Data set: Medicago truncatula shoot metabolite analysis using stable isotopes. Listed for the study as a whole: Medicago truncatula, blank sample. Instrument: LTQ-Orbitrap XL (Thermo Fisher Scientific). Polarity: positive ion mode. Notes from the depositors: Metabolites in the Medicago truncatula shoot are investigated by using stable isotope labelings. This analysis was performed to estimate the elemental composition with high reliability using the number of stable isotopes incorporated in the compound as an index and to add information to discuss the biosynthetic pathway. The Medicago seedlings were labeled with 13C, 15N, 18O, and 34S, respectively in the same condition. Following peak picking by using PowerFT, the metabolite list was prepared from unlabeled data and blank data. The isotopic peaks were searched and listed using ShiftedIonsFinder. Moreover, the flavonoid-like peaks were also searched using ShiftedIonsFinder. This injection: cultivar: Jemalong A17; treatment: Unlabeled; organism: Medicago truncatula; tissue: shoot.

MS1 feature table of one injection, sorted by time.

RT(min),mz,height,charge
22.23,347.168,5.1e5,1
22.23,167.013,3.3e5,-
22.23,163.133,2.6e5,-
22.23,446.239,1.7e5,-
22.23,404.156,1.1e5,-
22.26,364.197,4.8e5,1
22.26,318.192,3.9e5,1
22.26,392.229,1.3e5,-
22.26,185.118,9.8e4,-
22.29,182.081,4.3e5,-
22.29,366.203,4.0e5,1
22.29,343.127,3.1e5,-
22.29,303.134,3.0e5,-
22.29,651.267,1.7e5,-
22.29,369.153,1.2e5,-
22.33,572.189,5.6e5,1
22.33,376.179,1.0e5,-
22.36,405.151,4.3e5,1
22.36,512.204,2.1e5,1
22.36,410.106,1.4e5,-
22.36,469.265,1.3e5,-
22.36,184.097,1.0e5,-
22.39,549.125,3.0e5,1
22.39,374.145,2.0e5,1
22.39,361.140,1.0e5,-
22.39,683.294,9.8e4,1
22.43,624.287,5.9e5,1
22.43,452.214,1.9e5,-
22.43,329.160,1.6e5,-
22.43,462.198,1.3e5,-
22.43,445.171,1.2e5,-
22.43,629.243,1.1e5,-
22.43,300.108,1.0e5,-
22.46,133.061,5.8e5,1
22.46,418.172,1.7e5,1
22.46,608.386,1.3e5,-
22.50,408.187,4.0e5,1
22.50,546.209,2.8e5,1
22.50,355.139,1.7e5,1
22.50,698.287,1.3e5,-
22.50,413.143,1.1e5,-
22.54,475.218,3.2e5,1
22.54,621.238,2.8e5,1
22.54,497.200,2.7e5,1
22.54,457.208,2.7e5,1
22.54,644.314,1.7e5,-
22.54,520.276,1.5e5,1
22.54,471.135,1.4e5,-
22.54,339.093,1.3e5,-
22.54,519.317,1.2e5,1
22.54,688.282,9.8e4,-
22.57,209.154,1.9e5,1
22.57,572.188,1.3e5,-
22.57,277.119,1.0e5,-
22.61,271.102,4.1e5,2
22.61,469.182,3.1e5,-
22.61,538.229,2.8e5,1
22.61,371.207,2.7e5,-
22.61,486.209,2.5e5,-
22.61,587.202,1.1e5,-
22.61,420.223,1.0e5,-
22.61,406.244,9.7e4,-
22.64,990.492,1.3e5,-
22.64,544.230,1.2e5,-
22.64,428.213,1.1e5,-
22.64,553.204,9.7e4,-
22.68,314.139,5.8e5,1
22.68,521.250,3.7e5,1
22.68,498.174,2.2e5,1
22.68,576.323,2.1e5,-
22.68,493.219,1.6e5,-
22.68,244.118,1.2e5,-
22.71,450.198,2.2e5,1
22.71,367.151,1.3e5,-
22.71,373.150,1.1e5,1
22.74,440.250,5.9e5,1
22.74,473.203,4.8e5,1
22.74,217.073,2.7e5,2
22.74,634.308,2.3e5,1
22.74,433.139,1.5e5,1
22.74,579.135,1.1e5,-
22.78,603.229,3.5e5,1
22.78,714.334,2.7e5,1
22.78,858.450,2.3e5,1
22.78,698.287,1.5e5,-
22.78,806.403,1.2e5,-
22.78,679.370,1.1e5,-
22.81,249.061,5.3e5,1
22.81,379.101,3.6e5,1
22.81,231.050,1.9e5,-
22.81,872.429,1.5e5,1
22.81,371.207,1.4e5,-
22.81,343.127,1.4e5,-
22.81,455.192,1.3e5,1
22.81,223.571,1.2e5,-
22.81,366.203,1.2e5,1
22.81,182.081,1.1e5,-
22.85,389.142,3.9e5,1
22.85,402.177,2.6e5,1
22.88,530.245,5.6e5,1
22.88,552.209,3.7e5,-
22.88,405.130,2.4e5,1
22.88,517.171,2.4e5,-
22.88,305.150,2.3e5,-
22.88,738.282,1.1e5,1
22.91,609.146,2.8e5,1
22.91,783.304,2.2e5,1
22.95,1063.940,1.4e5,2
22.95,478.266,1.3e5,-
22.95,452.213,1.3e5,1
22.95,665.283,1.2e5,1
22.95,383.182,9.8e4,-
22.99,492.245,3.4e5,-
22.99,544.230,1.8e5,-
22.99,475.218,1.1e5,1
23.02,527.247,5.7e5,1
23.02,550.323,5.6e5,1
23.02,354.176,5.1e5,1
23.02,318.192,1.9e5,-
23.02,272.110,1.9e5,-
23.02,359.132,1.9e5,-
23.02,373.223,1.3e5,-
23.06,366.176,5.8e5,1
23.06,306.192,4.4e5,1
23.06,371.132,1.5e5,-
23.06,127.112,1.1e5,-
23.06,712.303,1.0e5,-
23.10,145.123,4.1e5,-
23.10,415.158,4.1e5,1
23.10,367.275,3.8e5,-
23.10,1124.550,3.0e5,1
23.10,1089.513,1.3e5,1
23.10,236.578,1.2e5,-
23.13,521.333,1.2e5,-
23.13,530.214,1.0e5,-
23.17,181.123,1.5e5,-
23.21,568.261,1.2e5,-
23.24,498.402,3.8e5,1
23.24,473.203,3.2e5,1
23.24,462.198,2.2e5,-
23.24,445.171,1.8e5,1
23.24,453.344,1.5e5,1
23.24,490.229,1.4e5,1
23.24,505.183,1.1e5,1
23.27,558.210,3.4e5,1
23.27,989.497,1.6e5,-
23.27,455.192,1.4e5,1
23.27,957.471,1.3e5,1
23.29,755.296,5.2e5,1
23.29,386.134,5.1e5,2
23.29,777.278,2.1e5,1
23.29,313.129,2.0e5,1
23.29,569.211,2.0e5,-
23.29,405.116,1.8e5,-
23.29,213.040,1.7e5,-
23.29,411.125,1.5e5,-
23.29,105.018,1.4e5,-
23.29,212.063,1.2e5,-
23.29,615.215,1.0e5,-
23.29,440.250,1.0e5,1
23.32,414.271,4.1e5,1
23.32,405.108,4.1e5,1
23.32,127.039,4.0e5,1
23.32,249.061,3.5e5,1
23.32,771.261,3.4e5,1
23.32,379.151,2.8e5,1
23.32,421.080,1.7e5,1
23.32,223.571,1.4e5,-
23.32,227.128,1.3e5,-
23.32,778.373,1.1e5,-
23.32,442.193,1.0e5,-
23.34,776.356,6.0e5,1
23.34,395.192,3.4e5,1
23.34,781.312,2.1e5,1
23.37,626.246,3.8e5,1
23.37,399.142,1.5e5,2
23.37,759.330,1.4e5,1
23.39,933.375,2.4e5,1
23.39,609.219,2.1e5,1
23.39,605.318,2.0e5,1
23.39,640.355,1.0e5,1
23.42,109.101,1.8e5,-
23.42,236.579,1.6e5,2
23.42,587.273,1.1e5,1
23.42,564.196,1.1e5,-
23.42,951.411,1.1e5,-
23.42,956.366,1.0e5,-
23.44,431.123,4.0e5,1
23.44,785.345,3.6e5,1
23.44,807.327,3.6e5,1
23.44,357.155,3.3e5,-
23.44,360.185,3.2e5,1
23.44,412.150,3.0e5,2
23.44,127.112,2.3e5,-
23.44,829.309,2.3e5,1
23.44,699.289,2.1e5,1
23.44,823.292,2.1e5,1
23.44,447.096,1.8e5,-
23.44,584.238,1.5e5,1
23.44,697.273,1.5e5,1
23.44,506.203,1.0e5,1
23.44,448.219,1.0e5,-
23.44,679.262,9.7e4,1
23.47,431.132,4.5e5,1
23.47,525.230,2.3e5,-
23.47,437.140,1.6e5,-
23.47,336.239,1.5e5,1
23.47,314.139,1.3e5,-
23.47,651.267,1.0e5,1
23.49,469.265,2.4e5,1
23.49,512.204,1.8e5,1
23.49,486.292,1.1e5,-
23.49,606.240,9.7e4,1
23.49,493.169,9.6e4,-
23.52,813.189,1.8e5,1
23.52,663.267,1.1e5,-
23.55,474.198,1.7e5,-
23.55,248.113,1.5e5,-
23.58,133.061,5.7e5,1
23.58,182.191,3.7e5,-
23.58,430.171,1.9e5,-
23.58,186.957,1.7e5,-
23.58,619.203,1.2e5,1
23.58,158.962,1.1e5,-
23.58,175.119,1.1e5,-
23.61,467.249,3.8e5,-
23.61,442.229,2.7e5,1
23.61,654.240,1.8e5,1
23.61,686.267,1.2e5,-
23.64,345.145,2.4e5,1
23.64,422.229,2.2e5,1
23.64,468.245,1.5e5,1
23.64,425.202,1.0e5,-
23.67,785.345,7.0e5,1
23.67,807.327,5.2e5,1
23.67,357.155,5.0e5,1
23.67,431.132,4.0e5,1
23.67,412.150,3.3e5,2
23.67,127.112,2.5e5,-
23.67,109.101,2.1e5,-
23.67,236.578,2.0e5,-
23.67,823.291,1.8e5,-
23.67,447.096,1.7e5,1
23.67,410.214,1.6e5,-
23.67,446.088,1.5e5,-
23.67,451.218,1.5e5,-
23.67,521.333,1.4e5,1
23.69,622.272,6.3e5,1
23.69,662.324,4.3e5,1
23.69,431.123,4.0e5,1
23.69,526.219,3.3e5,1
23.69,555.266,2.2e5,1
23.69,711.288,2.2e5,1
23.69,207.138,2.1e5,1
23.69,216.567,2.1e5,-
23.69,437.140,1.9e5,1
23.69,473.203,1.9e5,1
23.69,1014.441,1.9e5,1
23.69,581.304,1.1e5,-
23.69,627.227,1.1e5,1
23.69,829.309,1.0e5,-
23.72,458.224,2.4e5,1
23.72,572.292,2.0e5,1
23.72,225.149,1.5e5,-
23.72,441.197,1.3e5,-
23.72,463.179,1.2e5,-
23.75,649.288,5.5e5,1
23.75,354.176,2.3e5,1
23.75,538.229,1.8e5,1
23.75,341.139,1.2e5,-
23.78,203.122,1.3e5,-
23.81,536.235,1.4e5,1
23.81,431.192,9.9e4,-
23.85,395.192,4.7e5,1
23.85,493.135,3.2e5,1
23.85,589.192,2.5e5,-
23.85,769.199,1.4e5,-
23.85,377.181,1.3e5,-
23.85,1140.545,1.2e5,-
23.85,499.239,9.9e4,-
23.89,624.230,5.2e5,1
23.89,503.119,3.7e5,1
23.89,294.191,3.2e5,1
23.89,484.240,2.6e5,-
23.89,656.256,1.8e5,-
23.89,475.218,1.4e5,1
23.92,416.265,4.2e5,1
23.92,433.171,3.8e5,1
23.92,209.154,3.6e5,1
23.92,753.167,2.6e5,1
23.92,455.153,2.3e5,1
23.92,451.218,2.0e5,-
23.92,468.245,1.9e5,-
23.92,393.189,1.9e5,-
23.92,320.207,1.3e5,1
23.92,496.276,1.3e5,-
23.92,726.319,1.2e5,1
23.92,381.130,1.2e5,-
23.96,682.262,1.6e5,1
23.96,361.140,1.6e5,-
24.00,350.208,3.4e5,1
24.00,627.313,3.2e5,2
24.00,1253.618,2.4e5,1
24.00,327.132,1.8e5,-
24.00,572.292,1.4e5,-
24.00,626.245,1.4e5,-
24.00,483.281,1.2e5,1
24.00,609.219,1.1e5,-
24.03,521.333,2.9e5,-
24.03,492.245,2.0e5,1
24.03,364.233,1.8e5,1
24.03,710.324,1.3e5,-
24.03,543.315,1.2e5,-
24.03,409.207,1.1e5,1
24.03,534.219,1.1e5,-
24.06,717.275,1.9e5,1
24.06,367.124,1.9e5,2
24.06,321.145,1.7e5,-
24.06,634.329,1.6e5,-
24.06,387.153,1.5e5,-
24.06,426.234,1.4e5,1
24.06,711.288,1.4e5,1
24.06,716.304,1.0e5,-
24.09,638.209,1.7e5,-
24.09,663.267,1.5e5,1
24.09,441.197,1.4e5,-
24.09,603.172,1.2e5,1
24.09,720.308,1.1e5,-
24.13,441.174,5.9e5,1
24.13,249.061,5.8e5,1
24.13,464.250,5.8e5,1
24.13,354.176,3.4e5,-
24.13,696.396,2.3e5,-
24.13,1124.550,2.1e5,1
24.13,231.050,2.1e5,-
24.13,961.226,1.8e5,1
24.13,229.073,1.7e5,2
24.13,374.218,1.6e5,-
24.13,517.317,1.4e5,-
24.13,975.481,1.4e5,1
24.13,359.132,1.2e5,-
24.13,1107.524,1.1e5,-
24.13,457.139,9.9e4,-
24.13,679.370,9.8e4,-
24.13,135.117,9.8e4,-
24.17,415.160,4.8e5,1
24.17,727.283,4.3e5,1
24.17,537.161,3.1e5,1
24.17,455.153,2.1e5,-
24.17,478.229,1.8e5,1
24.17,559.143,1.7e5,-
24.17,582.219,1.2e5,-
24.17,607.333,1.1e5,-
24.20,388.161,3.8e5,-
24.20,542.214,2.0e5,1
24.20,320.134,1.4e5,-
24.20,393.116,1.0e5,-
24.23,639.267,2.2e5,1
24.23,1137.571,1.6e5,1
24.26,313.080,6.7e5,1
24.26,308.124,5.5e5,1
24.26,336.156,5.4e5,1
24.26,185.539,3.3e5,2
24.26,404.156,3.0e5,-
24.26,581.189,2.5e5,-
24.26,273.087,2.4e5,-
24.26,375.050,1.4e5,-
24.26,310.071,1.2e5,-
24.26,598.215,1.1e5,-
24.30,428.213,4.6e5,1
24.30,456.245,3.4e5,1
24.30,473.202,2.6e5,1
24.30,371.207,2.3e5,-
24.30,207.138,1.9e5,-
24.30,518.260,1.8e5,-
24.30,448.218,1.6e5,1
24.30,507.080,1.4e5,2
24.30,1020.263,1.1e5,1
24.30,416.265,1.1e5,-
24.30,108.356,1.0e5,-
24.30,225.149,1.0e5,-
24.30,997.187,9.9e4,1
24.33,434.239,1.4e5,-
24.33,209.154,1.3e5,-
24.33,495.184,1.3e5,1
24.33,172.133,1.0e5,-
24.33,492.074,9.6e4,2
24.37,1270.608,1.2e5,-
24.37,624.360,1.1e5,1
24.37,607.333,1.0e5,-
24.41,608.292,5.3e5,1
24.41,961.226,4.0e5,1
24.41,609.257,1.6e5,-
24.41,931.215,1.6e5,1
24.45,410.203,1.7e5,-
24.45,398.203,1.3e5,-
24.49,492.245,3.4e5,1
24.49,319.103,3.2e5,-
24.49,373.223,2.4e5,-
24.49,723.288,1.7e5,1
